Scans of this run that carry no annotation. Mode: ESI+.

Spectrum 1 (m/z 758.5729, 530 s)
(756.708 9.4) (741.250 8.5) (686.472 9.5) (611.507 8.8) (597.470 8.8) (592.421 8.4) (576.539 20.3) (576.482 18.9) (575.518 32.2) (575.424 45.7) (563.516 9.0) (533.055 8.7) (469.335 9.0) (357.156 8.1) (327.115 9.0) (300.979 11.2) (280.260 9.9) (239.275 9.0) (239.247 10.9) (231.088 10.6) (207.062 9.2) (186.067 13.7) (185.053 14.4) (184.082 73.2) (184.060 100.0) (184.025 15.4) (163.999 9.5) (135.109 11.3)

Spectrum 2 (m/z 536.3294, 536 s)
(534.511 13.3) (499.282 21.3) (487.796 13.0) (408.786 20.1) (366.178 25.5) (365.301 17.7) (365.164 71.8) (364.797 11.5) (363.778 14.2) (351.991 11.8) (334.157 12.6) (327.109 11.1) (318.788 24.6) (316.791 14.0) (310.108 17.4) (309.103 88.5) (285.335 11.5) (285.130 10.8) (283.281 10.1) (282.275 42.3) (281.287 10.6) (254.044 27.7) (253.038 100.0) (251.039 14.0) (232.105 10.3) (226.912 10.1) (148.118 12.6) (121.100 15.5)

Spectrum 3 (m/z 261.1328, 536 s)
(213.075 53.0) (205.901 63.0) (184.104 51.0) (179.139 53.0) (167.074 60.0) (164.089 28.0) (124.115 90.0) (124.093 100.0)

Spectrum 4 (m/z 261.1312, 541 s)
(261.132 100.0) (259.242 7.4) (210.887 7.5) (185.100 7.0) (174.105 12.4)

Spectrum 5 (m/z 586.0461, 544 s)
(586.037 32.1) (584.392 8.9) (559.009 30.2) (558.087 6.9) (558.010 100.0) (556.726 4.6) (495.999 6.0) (476.941 9.8) (475.998 18.7) (474.331 6.9) (457.986 7.5) (422.258 5.9) (416.181 9.1) (415.256 7.0) (411.983 16.8) (393.978 14.5) (299.297 8.9) (298.314 12.4) (290.930 6.0) (287.942 10.9) (246.831 11.2) (227.902 10.8) (217.200 12.1) (207.967 12.5) (190.088 12.2) (180.914 7.3) (117.066 9.8) (111.081 17.0)

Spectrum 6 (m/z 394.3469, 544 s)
(394.342 100.0) (392.801 0.7) (392.316 0.9) (376.369 1.5) (337.267 1.0) (323.254 7.0) (322.275 2.6) (322.246 3.9) (282.215 0.8) (268.050 1.2) (251.171 2.3) (251.148 1.2) (250.167 1.2) (241.156 1.6) (187.870 0.6) (187.104 1.3) (159.112 2.4) (149.018 1.2) (138.036 1.2) (134.149 1.3) (134.097 15.3) (134.072 2.1) (113.056 1.3)

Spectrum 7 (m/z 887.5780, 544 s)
(887.574 44.1) (883.225 2.8) (871.576 5.1) (870.578 4.0) (869.553 9.8) (719.626 6.4) (718.621 12.0) (690.683 2.8) (611.281 5.2) (610.275 26.3) (609.266 67.6) (609.176 3.0) (608.254 9.0) (607.242 18.2) (593.258 9.4) (592.263 36.0) (592.191 3.0) (592.144 4.4) (591.352 3.6) (591.260 100.0) (590.249 3.3) (560.229 7.6) (559.230 10.0) (550.241 4.5) (549.251 10.8) (532.241 3.1) (531.241 10.4) (459.218 2.8)

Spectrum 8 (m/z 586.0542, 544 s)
(559.014 9.5) (558.987 8.3) (558.012 100.0) (537.992 10.4) (521.392 6.3) (494.005 7.3) (478.010 8.5) (475.990 28.4) (475.182 22.6) (455.986 9.7) (437.377 9.7) (433.988 4.6) (428.007 8.1) (419.094 7.5) (417.964 8.8) (397.971 11.5) (393.965 21.1) (391.979 12.4) (331.931 6.6) (315.965 7.8) (313.270 7.6) (311.931 11.5) (293.085 10.7) (287.948 11.7) (252.245 13.9) (252.086 13.2) (231.157 13.6) (145.098 10.9)

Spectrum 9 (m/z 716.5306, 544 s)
(714.496 11.9) (697.659 14.3) (696.618 17.9) (679.626 10.1) (678.618 25.6) (621.445 12.5) (599.503 16.1) (578.541 11.7) (578.502 9.1) (576.509 43.3) (576.414 21.6) (575.660 9.7) (575.498 100.0) (549.428 18.1) (471.001 10.3) (462.799 13.1) (450.312 11.3) (369.131 14.9) (337.267 27.8) (325.167 19.3) (298.272 7.5) (297.297 11.5) (282.279 43.3) (265.270 15.1) (143.089 17.3) (135.114 15.1) (124.997 13.7) (109.102 13.9)

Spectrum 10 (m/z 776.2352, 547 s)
(445.125 5.5) (431.087 9.4) (430.090 12.4) (429.084 18.2) (415.048 9.1) (373.085 12.2) (371.098 15.7) (361.024 11.6) (359.025 22.6) (358.067 7.0) (357.066 17.9) (356.069 43.0) (355.068 100.0) (342.019 16.2) (341.021 16.4) (299.058 48.1) (297.081 7.9) (285.009 18.9) (282.046 6.2) (281.054 17.8) (266.996 5.2) (225.040 19.5) (224.062 5.9) (223.068 12.7) (167.073 6.5) (167.055 9.6) (147.068 7.7) (109.103 6.6)

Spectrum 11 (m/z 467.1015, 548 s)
(467.098 100.0) (465.458 2.9) (433.177 3.1) (361.029 5.5) (344.049 1.5) (343.011 1.5) (342.033 3.0) (305.157 3.3) (281.138 3.3) (270.975 5.1) (182.120 2.8) (181.031 5.2) (169.053 3.2) (151.153 5.7)

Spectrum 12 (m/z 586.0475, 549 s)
(584.269 11.6) (583.271 12.9) (560.012 6.5) (559.016 12.2) (558.017 100.0) (557.934 6.6) (526.456 10.3) (495.995 7.8) (475.994 23.6) (455.988 12.2) (435.026 9.9) (413.907 12.6) (411.993 8.2) (395.970 7.0) (351.970 8.7) (349.957 8.2) (334.229 11.6) (290.011 6.3) (287.944 9.3) (276.192 12.0) (270.965 7.6) (269.996 7.2) (244.926 9.8) (237.211 8.2) (229.005 8.9) (224.212 13.1) (137.137 8.8) (119.085 9.8)

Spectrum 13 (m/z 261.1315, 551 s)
(261.131 100.0) (219.166 9.6) (217.140 8.3) (204.138 8.1) (185.105 5.3) (184.103 16.8) (115.969 7.4)

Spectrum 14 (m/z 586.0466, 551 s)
(586.052 43.3) (583.271 20.7) (559.028 10.6) (558.992 13.0) (558.014 100.0) (557.972 19.7) (496.987 7.0) (494.007 9.5) (482.971 8.8) (475.989 13.2) (459.261 13.5) (455.942 7.4) (434.446 9.4) (414.016 9.7) (394.048 8.0) (393.973 10.0) (346.303 10.9) (329.965 7.9) (306.955 10.9) (301.027 9.4) (293.144 8.8) (270.931 9.2) (269.932 9.2) (267.953 10.3) (266.969 12.7) (249.890 13.9) (245.941 9.7) (148.055 11.5)

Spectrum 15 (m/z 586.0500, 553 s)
(583.612 11.9) (561.383 4.8) (560.012 9.9) (559.020 8.0) (558.014 100.0) (557.931 12.1) (539.997 14.9) (475.976 7.4) (455.992 13.5) (413.972 10.0) (404.080 14.7) (398.963 8.6) (393.969 12.8) (373.989 11.8) (359.070 11.4) (351.957 9.7) (329.966 31.3) (291.189 8.1) (287.001 12.8) (253.149 9.3) (253.079 7.8) (217.123 15.6) (207.096 12.3) (184.043 10.4) (181.090 12.5) (173.081 17.0)

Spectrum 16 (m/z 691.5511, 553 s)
(691.551 100.0) (689.459 7.1) (689.387 4.6) (688.625 7.9) (677.555 6.4) (660.614 6.4) (649.529 7.4) (628.498 7.4) (611.963 4.5) (597.494 7.2) (575.520 5.0) (575.476 9.1) (574.483 4.8) (573.486 5.9) (531.540 7.2) (523.493 4.9) (522.414 8.6) (493.369 4.8) (455.979 8.4) (455.042 9.0) (408.367 9.4) (233.191 5.3) (204.142 7.8) (180.111 7.2) (170.192 7.1) (146.048 9.9) (107.078 7.5)

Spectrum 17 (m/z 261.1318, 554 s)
(261.135 100.0) (258.097 8.8) (242.131 14.7) (233.137 9.4) (232.170 11.2) (228.902 11.6) (224.900 12.9) (219.112 11.2) (193.100 12.4) (192.884 8.1) (185.041 10.1) (178.109 16.5)

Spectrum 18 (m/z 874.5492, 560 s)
(872.221 11.5) (802.116 6.6) (777.465 7.5) (758.536 9.5) (747.475 7.3) (708.647 6.5) (707.668 45.3) (707.609 18.2) (707.564 12.0) (706.636 100.0) (705.928 8.1) (704.593 6.7) (622.016 6.5) (601.972 6.8) (599.491 7.9) (594.294 6.8) (593.234 7.6) (589.546 6.8) (572.234 9.6) (504.274 7.5) (345.095 7.9) (314.120 10.0) (280.298 10.5) (265.234 7.2) (199.091 7.7) (189.173 9.9) (173.071 12.4) (144.077 10.3)

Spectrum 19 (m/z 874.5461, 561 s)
(874.540 10.0) (873.003 8.0) (872.557 8.5) (865.550 8.4) (839.555 8.2) (804.495 7.7) (800.556 8.5) (794.389 7.8) (784.562 9.2) (708.658 14.1) (708.608 13.8) (707.637 69.0) (706.716 9.9) (706.628 100.0) (698.682 8.5) (691.671 9.0) (688.622 8.3) (597.256 9.5) (558.215 8.2) (444.110 6.9) (426.085 8.7) (407.110 8.3) (365.046 6.9) (363.789 7.3) (267.165 7.9) (257.158 10.5) (252.998 6.9) (227.083 17.9)

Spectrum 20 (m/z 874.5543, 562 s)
(811.851 5.2) (792.967 6.0) (769.523 4.4) (761.220 7.4) (708.837 4.1) (708.615 10.8) (707.620 42.9) (706.622 100.0) (705.124 6.2) (580.225 6.1) (575.182 4.6) (521.246 6.5) (520.104 4.9) (513.830 5.0) (506.309 4.8) (423.328 4.6) (406.269 5.6) (402.249 4.1) (361.145 6.5) (345.147 6.6) (340.141 6.3) (319.207 4.4) (283.012 5.3) (241.235 5.0) (215.136 5.7) (184.066 7.6) (149.139 5.6) (142.936 8.0)

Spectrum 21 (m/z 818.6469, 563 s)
(818.652 100.0) (759.264 7.5) (707.529 13.8) (706.536 13.9) (649.316 6.4) (599.508 9.8) (595.386 8.2) (594.385 8.1) (592.519 7.7) (591.527 6.4) (591.499 6.4) (561.274 7.2) (537.252 8.3) (536.278 7.3) (501.386 9.3) (482.273 10.2) (469.310 7.9) (465.179 8.8) (456.011 6.2) (446.271 7.7) (438.304 6.9) (436.272 6.8) (369.400 9.1) (354.261 6.7) (259.138 10.7) (249.000 7.2) (225.172 6.9) (202.118 6.2)

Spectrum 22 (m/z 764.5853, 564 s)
(762.513 10.7) (761.681 15.3) (761.507 9.2) (717.647 8.8) (708.649 16.6) (707.637 42.6) (706.631 100.0) (706.457 12.6) (682.451 8.8) (681.246 12.0) (644.573 8.4) (575.510 18.9) (537.310 9.6) (506.288 15.9) (495.302 13.0) (492.303 13.4) (489.280 12.6) (479.376 8.4) (474.300 16.1) (469.272 10.5) (462.286 12.4) (317.056 21.8) (282.287 14.9) (219.080 15.1) (141.957 17.6) (109.102 17.0)

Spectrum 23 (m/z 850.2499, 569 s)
(445.119 6.8) (431.102 4.7) (430.088 15.3) (429.088 18.9) (415.030 5.4) (372.103 4.8) (371.100 25.9) (361.032 5.2) (360.027 12.0) (359.029 31.8) (357.072 15.8) (356.073 38.0) (355.070 100.0) (343.015 6.3) (342.020 5.2) (341.017 22.8) (300.059 4.8) (299.061 26.1) (297.087 8.4) (286.017 7.0) (285.009 14.5) (283.048 5.6) (281.051 17.6) (266.996 12.3) (226.043 4.7) (225.045 14.4) (223.062 24.6) (149.046 4.7)

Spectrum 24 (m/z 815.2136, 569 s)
(418.996 9.2) (416.042 6.6) (415.038 21.5) (400.987 6.3) (361.022 6.8) (360.029 10.7) (359.032 24.8) (357.068 19.8) (356.070 33.2) (355.070 100.0) (344.979 9.1) (342.012 7.1) (341.016 24.2) (300.061 17.1) (299.062 43.1) (286.010 7.4) (285.009 25.5) (283.047 5.8) (282.055 7.4) (281.049 22.6) (266.994 7.9) (240.095 5.8) (239.094 44.3) (225.042 19.6) (221.084 23.8) (167.055 11.9) (149.046 15.3) (147.065 8.9)

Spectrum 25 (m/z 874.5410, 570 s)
(872.583 14.8) (709.638 7.5) (708.623 24.0) (707.629 50.5) (706.628 100.0) (706.495 8.2) (554.302 7.5) (543.110 10.1) (541.114 11.5) (537.006 7.5) (534.429 10.4) (470.008 8.2) (415.038 7.6) (402.978 7.8) (383.191 8.2) (373.052 7.6) (359.028 15.7) (356.071 9.8) (355.096 12.8) (355.059 18.7) (299.064 16.8) (295.103 7.2) (284.955 8.6) (281.123 7.4) (281.047 8.1) (271.223 9.0) (269.260 9.4) (190.895 7.5)

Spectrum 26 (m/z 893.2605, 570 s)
(505.091 8.2) (445.117 7.4) (429.091 19.5) (415.040 17.3) (373.082 8.2) (371.101 7.1) (361.027 8.5) (360.026 11.5) (359.028 35.9) (358.059 9.5) (357.061 11.6) (356.071 24.5) (355.069 100.0) (343.024 8.4) (341.015 7.7) (300.063 9.1) (299.061 28.7) (295.113 5.8) (286.012 8.8) (285.010 15.8) (281.050 15.4) (266.999 25.9) (239.093 6.8) (224.067 9.9) (223.063 24.1) (223.035 5.8) (167.053 12.3) (149.046 6.3)

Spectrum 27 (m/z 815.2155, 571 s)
(591.488 14.0) (429.088 14.9) (418.996 15.6) (417.038 11.1) (416.032 13.8) (415.038 21.7) (400.978 11.2) (359.028 38.9) (357.072 20.8) (356.072 35.6) (355.072 100.0) (341.018 20.6) (326.971 11.8) (300.056 8.6) (299.064 65.5) (286.012 16.2) (285.014 27.7) (282.050 8.5) (281.053 43.4) (267.002 13.9) (240.095 18.5) (239.096 44.6) (225.042 28.5) (222.087 9.3) (221.087 27.2) (167.055 32.6) (149.047 26.4) (147.065 10.7)

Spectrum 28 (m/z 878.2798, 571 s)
(875.701 18.2) (851.560 14.4) (841.443 14.8) (708.620 26.9) (707.631 100.0) (706.628 80.2) (577.511 20.9) (556.437 18.4) (534.453 14.4) (504.094 23.0) (495.225 15.5) (460.310 14.8) (359.027 18.2) (356.064 22.1) (355.093 15.5) (300.068 31.5) (299.061 34.9) (285.006 39.7) (268.252 14.2) (246.929 16.9) (241.098 18.2) (240.094 23.2) (231.874 13.4) (221.082 12.5) (195.012 13.4) (149.135 15.0) (137.001 16.7) (124.937 15.7)

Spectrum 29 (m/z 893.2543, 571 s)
(573.273 12.4) (429.090 15.9) (403.017 12.4) (373.093 18.8) (371.099 21.9) (359.026 47.9) (357.063 18.5) (356.080 15.5) (356.057 13.5) (355.069 100.0) (349.947 14.4) (342.017 17.2) (341.015 28.7) (340.990 12.5) (300.057 16.6) (299.060 35.7) (286.014 12.8) (285.008 38.5) (281.052 16.8) (266.992 13.2) (239.099 18.9) (225.042 20.7) (223.062 27.5) (207.036 16.8) (167.057 15.0) (150.049 14.7) (149.051 14.3) (147.067 19.5)

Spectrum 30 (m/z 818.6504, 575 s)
(818.657 100.0) (707.524 21.6) (706.539 18.3) (706.422 11.2) (599.716 10.4) (594.416 12.9) (593.515 13.9) (592.492 15.6) (591.505 21.8) (561.439 9.8) (543.237 9.3) (482.271 8.1) (446.250 8.7) (420.996 9.4) (418.280 9.4) (394.384 8.3) (362.020 7.9) (359.038 23.0) (357.071 18.4) (356.078 11.5) (355.075 19.5) (346.968 7.9) (334.130 8.3) (300.066 10.0) (295.110 7.9) (283.048 8.2) (266.992 8.8) (254.107 11.4)

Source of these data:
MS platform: maXis
Study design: Fungus garden extracts from Trachymyrmex septentrionalis ant colonies were profiled by LC-MS/MS to test an ion identity networking workflow. The design is observational across colonies, with methanol blanks and a standard mix.
Run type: blank
Method: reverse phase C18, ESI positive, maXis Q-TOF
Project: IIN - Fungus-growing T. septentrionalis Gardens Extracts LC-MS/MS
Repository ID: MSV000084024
